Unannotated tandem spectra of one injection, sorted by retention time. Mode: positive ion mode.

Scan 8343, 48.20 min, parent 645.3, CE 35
> 30 %: 628.2 376.1 375.1 393.1 394.0 610.4 | 10–30 %: 235.0 236.2 627.5 592.3 | ≤ 10 %: 602.4 291.0 254.2 392.4 358.0 338.9 525.5 340.1

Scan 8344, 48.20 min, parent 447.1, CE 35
> 30 %: 403.3

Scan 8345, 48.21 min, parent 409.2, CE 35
> 30 %: 366.2 392.3 367.8 391.5 231.9 307.5 | 10–30 %: 270.3 369.2 337.8 326.1 143.1 382.5 164.9 | ≤ 10 %: 235.0 364.0 183.0 379.3 155.2

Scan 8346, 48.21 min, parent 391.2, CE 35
> 30 %: 373.2 149.0 279.0 372.5 376.0 | 10–30 %: 231.1 161.0 126.9 315.7 166.9 347.3 117.0 345.1 | ≤ 10 %: 143.0 358.2 275.1 313.3 295.2

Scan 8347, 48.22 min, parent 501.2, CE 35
> 30 %: 483.1 457.3 253.0 235.3 393.1 | 10–30 %: 339.4 414.1 439.4 465.2 353.2 193.1 361.4 329.5 484.3 207.3 433.2 441.1 421.4

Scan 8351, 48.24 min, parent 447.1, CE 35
> 30 %: 403.2

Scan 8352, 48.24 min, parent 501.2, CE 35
> 30 %: 457.2 483.3 439.3 443.4 | 10–30 %: 415.2 484.2 295.4 455.5 397.4 319.2 400.8 399.9 450.8 199.1 353.2 242.2 | ≤ 10 %: 217.0 253.4

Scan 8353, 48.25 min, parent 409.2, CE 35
> 30 %: 392.3 366.2 387.8 363.6 | 10–30 %: 382.4 391.3 350.3 373.7 234.2 264.8 374.4 322.3 | ≤ 10 %: 321.3 346.4 311.2 395.2 170.0 251.3

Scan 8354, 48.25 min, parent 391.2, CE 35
> 30 %: 148.9 373.2 372.4 279.2 363.3 331.2 345.3 231.0 | 10–30 %: 167.0 376.2 303.4 355.3 349.2 334.3 343.1 201.3 251.0 265.1

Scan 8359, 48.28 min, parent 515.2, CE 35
> 30 %: 412.2 438.2 470.2 456.3 394.3 | 10–30 %: 410.1 411.4 414.2 420.3 472.2 392.3 455.4 231.0 370.2 160.9 368.2 352.2 469.4

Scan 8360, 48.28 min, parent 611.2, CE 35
> 30 %: 465.1 303.1 449.0 | 10–30 %: 431.2 593.1 413.2 447.0 | ≤ 10 %: 575.1 345.2

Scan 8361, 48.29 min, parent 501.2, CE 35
> 30 %: 484.3 457.4 439.3 483.3 417.2 455.4 485.3 | 10–30 %: 397.3 441.1 339.3 326.4 253.4 317.2 320.2 482.6 307.2 146.2 477.5

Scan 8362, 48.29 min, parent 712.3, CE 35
> 30 %: 515.2 | 10–30 %: 455.3 | ≤ 10 %: 411.2 469.1 419.2 471.2 437.2 393.4

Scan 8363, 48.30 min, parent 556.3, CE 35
> 30 %: 538.3 546.7 537.6 503.1 512.1 539.0 | 10–30 %: 496.2 454.8 468.7 295.5 393.4 402.3 397.5 511.2 348.2 521.0 470.2 508.7

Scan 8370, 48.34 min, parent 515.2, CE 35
> 30 %: 412.2 470.2 411.2 456.3 438.3 394.3 455.2 437.2 393.2 469.3 231.0 414.2 | 10–30 %: 420.2 410.3 472.3 187.1 160.9 413.2

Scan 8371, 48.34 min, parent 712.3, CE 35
> 30 %: 515.2 | 10–30 %: 455.2 | ≤ 10 %: 411.2 471.2 469.2 419.2 437.1

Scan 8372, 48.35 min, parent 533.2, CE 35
> 30 %: 515.2 | 10–30 %: 487.2 | ≤ 10 %: 411.3 471.0

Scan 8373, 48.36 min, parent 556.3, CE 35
> 30 %: 538.7 546.7 478.2 295.5 | 10–30 %: 393.2 474.2 511.8 402.2 519.8 537.2 533.3 524.9 497.4 486.3 465.6 493.7 427.4 496.2

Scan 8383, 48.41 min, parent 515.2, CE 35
> 30 %: 412.2 438.2 456.2 470.3 394.3 411.2 420.2 | 10–30 %: 414.2 469.4 393.2 437.2 410.2 455.3 392.2 472.2 231.1 370.3 413.1

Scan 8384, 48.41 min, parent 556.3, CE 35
> 30 %: 538.3 511.3 393.2 496.3 289.2 528.3 392.3 524.8 223.1 520.3 265.0 538.9 547.6 394.3 400.0 | 10–30 %: 517.2 512.5 546.8

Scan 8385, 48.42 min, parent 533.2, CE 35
> 30 %: 515.2 | 10–30 %: 487.1 | ≤ 10 %: 411.2 471.2 469.3

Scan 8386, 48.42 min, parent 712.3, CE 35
> 30 %: 515.2 | 10–30 %: 455.2 | ≤ 10 %: 411.2 471.3 469.2 419.2 393.3 437.2 413.2

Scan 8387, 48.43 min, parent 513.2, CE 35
> 30 %: 485.3 243.1 495.5 289.4 193.1 351.4 265.2 432.3 220.1 247.3 306.6 366.1 459.1 286.9 | 10–30 %: 469.5 163.1 333.4 308.2

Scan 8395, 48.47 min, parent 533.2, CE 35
> 30 %: 515.3 | 10–30 %: 487.1 | ≤ 10 %: 411.2 455.2 471.2

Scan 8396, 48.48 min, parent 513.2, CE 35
> 30 %: 247.1 163.0 460.9 306.7 307.6 451.7 293.3 452.8 429.1 453.5 469.2 476.4 | 10–30 %: 409.2 283.2 387.3 389.3 321.3 270.6

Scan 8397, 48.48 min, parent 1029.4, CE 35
> 30 %: 1003.3 947.2 985.1 940.6 1000.3 614.3 970.7 986.1 999.3 1011.0 948.1 615.1 848.1 1017.6 909.7 | 10–30 %: 920.9 929.4 946.1

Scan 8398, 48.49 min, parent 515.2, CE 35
> 30 %: 413.3 439.2 457.3 395.2 471.4 411.3 412.3 393.2 | 10–30 %: 421.3 415.2 470.7 473.2 371.2 231.0 438.3 456.4 351.2 394.2

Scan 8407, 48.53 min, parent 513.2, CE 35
> 30 %: 247.0 162.9 265.3 450.1 451.2 495.3 235.8 187.1 472.0 307.2 400.3 231.3 467.0 | 10–30 %: 483.5 387.2 423.0 409.1 469.1

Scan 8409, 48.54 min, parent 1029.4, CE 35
> 30 %: 614.3 947.0 615.5 999.6 1002.5 879.1 908.6 935.4 | 10–30 %: 1017.8 952.3 964.2 481.2 909.4 1006.9 307.7 970.4 697.2 853.3

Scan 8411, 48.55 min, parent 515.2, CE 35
> 30 %: 413.2 471.1 439.3 457.3 411.2 395.3 412.4 393.3 421.3 415.3 | 10–30 %: 369.2 473.1 160.9 371.3 394.3 397.2 438.3 499.2

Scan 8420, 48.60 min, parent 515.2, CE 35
> 30 %: 413.2 439.2 457.3 471.2 395.3 411.2 421.3 | 10–30 %: 499.3 393.3 415.3 473.2 412.2 394.5 371.2 369.2 161.1 377.4 456.2

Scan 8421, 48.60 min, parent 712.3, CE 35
> 30 %: 515.2 | 10–30 %: 455.2 | ≤ 10 %: 516.2 471.3 411.3 419.1 437.2

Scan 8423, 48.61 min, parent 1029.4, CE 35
> 30 %: 947.0 1012.0 877.8 1002.8 994.4 841.8 368.2 920.2 614.5 970.4 978.5 942.2 | 10–30 %: 909.0 818.0 766.3 855.1 512.1 951.0

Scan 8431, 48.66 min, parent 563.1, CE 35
> 30 %: 518.3 519.3 329.1 | 10–30 %: 545.1 247.1 534.1 324.0 544.2 503.1 500.5 421.2 | ≤ 10 %: 456.3 517.3 487.3 400.5 535.3 353.2 472.5

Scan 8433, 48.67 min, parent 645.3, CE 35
> 30 %: 609.2 627.1 | 10–30 %: 525.1 375.0 393.1 591.3 235.2 | ≤ 10 %: 565.3

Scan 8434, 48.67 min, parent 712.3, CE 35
> 30 %: 515.2 | 10–30 %: 516.2 455.2 | ≤ 10 %: 471.1 469.3 419.1 411.4 393.1 427.1 533.0

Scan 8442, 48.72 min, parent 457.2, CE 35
> 30 %: 209.2 | 10–30 %: 439.2 413.2 295.3 | ≤ 10 %: 411.2 151.0 421.2 395.2 165.0 270.2 368.7

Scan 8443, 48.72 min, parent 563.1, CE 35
> 30 %: 518.3 519.3 | 10–30 %: 329.2 545.3 544.5 | ≤ 10 %: 247.0 371.1 517.2 324.2 439.1 415.2 535.1 417.1 456.3

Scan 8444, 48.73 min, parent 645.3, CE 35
> 30 %: 609.3 627.1 | 10–30 %: 525.3 375.1 591.3 393.1 | ≤ 10 %: 565.2 235.2

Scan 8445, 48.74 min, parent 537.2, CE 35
> 30 %: 375.2

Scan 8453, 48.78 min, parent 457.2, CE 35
> 30 %: 209.1 | 10–30 %: 151.0 | ≤ 10 %: 165.1 439.0 421.2

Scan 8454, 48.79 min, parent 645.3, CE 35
> 30 %: 609.2 627.1 | 10–30 %: 525.1 375.1 393.0 235.1 591.3 | ≤ 10 %: 565.3 253.1

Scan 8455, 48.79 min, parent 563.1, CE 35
> 30 %: 518.3 | 10–30 %: 519.4 329.1 545.2 | ≤ 10 %: 517.3 371.1 247.0 500.4 476.2 456.3 458.4

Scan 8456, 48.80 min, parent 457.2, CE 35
> 30 %: 210.1 209.1 | 10–30 %: 152.1 | ≤ 10 %: 165.1 439.7 422.1 151.0 149.1 440.3 166.0

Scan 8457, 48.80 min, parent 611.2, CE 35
> 30 %: 449.0 465.1 575.1 593.1 303.1 557.1 | 10–30 %: 489.1 431.2 447.1 345.2 592.4 491.1 539.3 413.3 | ≤ 10 %: 429.1 567.3 527.3 179.3

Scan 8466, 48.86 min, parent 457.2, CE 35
> 30 %: 210.1 209.1 | ≤ 10 %: 152.1 151.1 166.1 165.1 422.2 150.2 440.2 194.1

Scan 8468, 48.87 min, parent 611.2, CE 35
> 30 %: 593.0 449.1 465.0 303.1 447.1 575.2 557.2 | 10–30 %: 431.0 219.3 305.1 345.2 567.3 489.1 | ≤ 10 %: 309.3 467.5 363.3 350.6 549.3

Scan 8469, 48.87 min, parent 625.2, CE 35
> 30 %: 479.1 463.0 317.1 461.2 | 10–30 %: 606.7 445.1 | ≤ 10 %: 589.3 359.2 571.1 588.7 481.1 427.1 505.1

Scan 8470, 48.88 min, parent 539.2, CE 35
> 30 %: 495.3 377.3 521.4 | 10–30 %: 376.2 375.2 520.8 290.7 453.3 477.4 329.1 522.7 | ≤ 10 %: 273.1 407.4 351.0 265.3 420.4 423.1 218.4

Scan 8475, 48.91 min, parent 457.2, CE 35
> 30 %: 210.1 209.1 | 10–30 %: 165.0 | ≤ 10 %: 166.1 440.3 152.1 151.1 422.2

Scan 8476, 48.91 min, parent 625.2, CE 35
> 30 %: 479.1 317.1 463.1 461.1 607.0 | 10–30 %: 589.1 445.3 359.1 571.0 503.1 | ≤ 10 %: 383.1 505.1 444.6 426.9 443.2

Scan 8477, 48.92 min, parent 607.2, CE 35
> 30 %: 301.2 589.1 588.2 570.4 475.1 | 10–30 %: 587.0 340.2 571.3 521.0 427.6 419.1 453.1 579.1 597.8 483.2 379.2 305.3 | ≤ 10 %: 489.2

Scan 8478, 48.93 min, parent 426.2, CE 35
> 30 %: 390.9 161.0 | 10–30 %: 408.5 372.8 | ≤ 10 %: 407.5 409.2

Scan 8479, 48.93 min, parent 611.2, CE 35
> 30 %: 449.0 465.1 303.2 593.3 575.3 447.1 431.1 557.1 | 10–30 %: 345.1 489.0 592.7 413.0 464.5 219.0 | ≤ 10 %: 539.2 429.1 574.5 439.4

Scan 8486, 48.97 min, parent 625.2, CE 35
> 30 %: 479.1 463.0 317.1 461.1 | 10–30 %: 445.1 607.1 589.1 359.1 571.0 427.1 443.1 | ≤ 10 %: 503.2 383.1 505.1 195.0 606.2 527.1 341.3

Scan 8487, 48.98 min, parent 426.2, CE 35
> 30 %: 390.8 | 10–30 %: 160.9 408.6 | ≤ 10 %: 372.8 143.0

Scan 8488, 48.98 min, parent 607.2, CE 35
> 30 %: 589.3 588.5 | 10–30 %: 301.1 561.1 495.9 359.4 515.1 570.3 570.9 355.2 329.2 553.1 377.0 483.1 443.7 579.2 358.3 435.1

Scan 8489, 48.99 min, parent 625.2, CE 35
> 30 %: 480.0 607.9 590.3 462.1 | 10–30 %: 608.7 318.2 464.1 317.1 478.7 444.1 542.1 | ≤ 10 %: 581.3 359.1 463.0 428.1 452.5 384.1 572.1

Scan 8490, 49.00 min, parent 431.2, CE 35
> 30 %: 387.2 | ≤ 10 %: 345.3

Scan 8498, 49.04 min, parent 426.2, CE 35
> 30 %: 390.9 160.9 | 10–30 %: 408.6 373.0 | ≤ 10 %: 143.0 390.3

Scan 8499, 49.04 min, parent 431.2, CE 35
> 30 %: 387.2 | ≤ 10 %: 345.2

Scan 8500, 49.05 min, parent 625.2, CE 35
> 30 %: 480.1 360.3 590.2 479.1 | 10–30 %: 607.3 317.2 582.4 464.1 427.0 608.3 572.4 462.3 446.1 342.2 261.9 445.1 463.1 461.6

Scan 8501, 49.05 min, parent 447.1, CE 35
> 30 %: 403.1

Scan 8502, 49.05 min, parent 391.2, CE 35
> 30 %: 148.9 373.1 372.3 231.0 | 10–30 %: 279.1 260.5 376.4 166.9 346.9 267.2 | ≤ 10 %: 306.2 143.0 327.4 355.2 345.0 256.9 215.1 247.0

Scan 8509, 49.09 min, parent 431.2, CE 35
> 30 %: 387.2 | ≤ 10 %: 345.2

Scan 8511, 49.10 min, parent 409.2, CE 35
> 30 %: 391.1 | 10–30 %: 271.2 245.0 363.0 398.0 321.2 157.9 267.1 333.2 | ≤ 10 %: 315.3 392.0 265.2 175.0 190.9 268.4 217.0 145.0 367.3

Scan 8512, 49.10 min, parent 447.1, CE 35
> 30 %: 403.1

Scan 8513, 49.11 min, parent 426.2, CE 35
> 30 %: 391.8 409.4 | 10–30 %: 367.4 | ≤ 10 %: 381.4 410.3 289.2 263.1 373.9 408.5 296.3 307.6 162.1 279.3 366.4 418.4 351.1 269.1

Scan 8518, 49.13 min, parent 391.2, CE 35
> 30 %: 372.9 148.9 231.0 | 10–30 %: 161.0 279.2 166.9 345.2 300.9 | ≤ 10 %: 374.3 354.7 260.0 143.0 363.1 229.2 132.9 359.5 327.2

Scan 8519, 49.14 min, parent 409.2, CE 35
> 30 %: 391.0 392.1 | 10–30 %: 363.3 233.0 320.8 377.9 247.2 217.2 189.0 349.6 366.8 | ≤ 10 %: 332.4 250.8 329.3 179.1 245.0 187.1 374.3

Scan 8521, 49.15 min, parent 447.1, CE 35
> 30 %: 403.2

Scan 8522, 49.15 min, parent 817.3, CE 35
> 30 %: 655.2 781.9 569.5 619.2 516.7 779.3 511.2 428.4 513.3 799.6 | 10–30 %: 535.9 637.4 798.7 769.5 469.3 372.3 | ≤ 10 %: 483.3 463.2

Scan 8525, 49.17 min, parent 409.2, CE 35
> 30 %: 391.2 | 10–30 %: 217.2 | ≤ 10 %: 243.1 321.4 252.0 237.3 349.1 331.4 327.1 347.5 350.3 367.3 341.1 364.4 293.2 277.1 373.2 215.0

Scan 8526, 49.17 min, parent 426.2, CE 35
> 30 %: 392.0 409.3 391.3 381.3 408.5 | 10–30 %: 333.0 279.4 161.0 313.3 329.2 217.0 367.5 | ≤ 10 %: 325.2 351.1 262.9 364.1 410.5 383.2

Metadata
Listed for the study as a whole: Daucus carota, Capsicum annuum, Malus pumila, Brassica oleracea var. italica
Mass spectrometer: LTQ-FT (Thermo Fisher Scientific)
Sample: organism: Citrus sinensis; tissue: peeled fruit; isolate: KDRI2022_SE62_KP011
Study: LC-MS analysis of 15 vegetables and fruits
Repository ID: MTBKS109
